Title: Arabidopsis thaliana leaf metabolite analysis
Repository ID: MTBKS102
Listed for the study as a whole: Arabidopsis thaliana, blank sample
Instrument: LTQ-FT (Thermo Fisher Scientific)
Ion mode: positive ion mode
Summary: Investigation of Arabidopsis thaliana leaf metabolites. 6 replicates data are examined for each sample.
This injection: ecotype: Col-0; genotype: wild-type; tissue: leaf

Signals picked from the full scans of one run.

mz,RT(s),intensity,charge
1125.631,1357,9.6e3,-
702.297,1358,2.3e4,-
757.219,1360,2.6e4,-
249.206,1360,1.6e4,-
378.039,1360,1.3e4,-
271.188,1362,1.5e4,-
1101.643,1362,8.6e3,1
249.206,1365,1.8e4,-
249.087,1365,2.4e4,-
378.028,1367,7.5e3,-
1139.652,1371,1.9e4,-
249.206,1374,1.8e4,-
609.264,1374,8.8e3,-
1118.668,1376,7.9e3,-
1126.687,1380,3.0e4,-
1146.755,1382,1.4e4,-
311.995,1383,2.6e4,-
540.612,1384,1.5e4,-
1097.498,1385,2.2e4,-
1140.656,1385,1.6e4,-
811.920,1386,1.8e4,-
1102.646,1386,7.0e3,-
308.003,1387,9.5e3,-
1125.629,1387,9.3e3,-
609.291,1387,1.2e4,-
377.041,1389,1.6e4,-
1118.663,1389,5.5e3,-
235.177,1390,1.4e4,-
1101.643,1390,9.1e3,-
1034.446,1395,3.0e4,-
309.004,1395,9.0e3,-
528.042,1396,4.5e4,-
391.093,1396,2.2e4,-
839.154,1397,4.3e4,1
1103.703,1397,4.1e4,-
1343.351,1397,2.3e4,-
968.076,1397,2.1e4,-
931.182,1397,1.6e4,-
1146.757,1397,1.6e4,-
1057.342,1398,2.8e4,-
914.156,1398,2.0e4,-
483.121,1398,1.7e4,-
207.059,1398,1.7e4,-
466.100,1398,1.5e4,-
369.105,1398,1.4e4,-
1101.645,1398,1.3e4,-
466.085,1398,1.1e4,-
1035.450,1399,2.9e4,-
207.058,1399,2.1e4,-
1417.194,1399,1.3e4,-
449.068,1400,2.5e4,-
544.014,1400,2.4e4,-
471.050,1401,2.3e4,-
467.098,1401,1.7e4,-
1034.948,1403,3.1e4,-
308.002,1404,3.7e4,-
369.116,1404,2.6e4,-
1058.346,1406,2.0e4,-
609.264,1409,8.2e3,-
309.004,1415,1.1e4,-
1147.756,1415,8.1e3,-
378.030,1416,7.8e3,-
377.041,1417,2.5e4,-
249.206,1417,2.0e4,-
1146.754,1419,1.3e4,-
378.039,1420,1.1e4,-
311.001,1420,1.0e4,-
810.388,1420,8.9e3,-
249.206,1423,2.1e4,-
838.384,1426,2.3e4,-
271.188,1428,1.6e4,-
1101.643,1428,1.1e4,-
433.113,1429,4.5e4,-
308.002,1429,3.7e4,-
1126.687,1430,3.1e4,-
760.198,1430,2.2e4,-
249.206,1430,1.4e4,-
887.282,1431,3.8e4,-
431.115,1432,2.4e4,-
380.032,1434,3.6e4,-
521.202,1437,1.4e4,-
561.194,1437,1.3e4,-
810.887,1437,6.5e3,-
556.239,1439,2.4e4,-
609.264,1439,1.0e4,-
540.946,1442,1.6e4,-
1140.654,1442,1.3e4,-
1146.754,1443,2.0e4,-
1102.648,1443,1.3e4,-
236.184,1444,1.8e4,-
540.612,1445,1.3e4,-
1139.652,1448,1.8e4,-
309.004,1454,1.2e4,-
1009.494,1455,1.1e4,3
611.287,1455,8.6e3,-
1125.630,1455,6.8e3,-
810.387,1455,5.8e3,-
309.999,1457,4.3e4,-
217.097,1458,1.7e4,-
540.613,1458,1.4e4,-
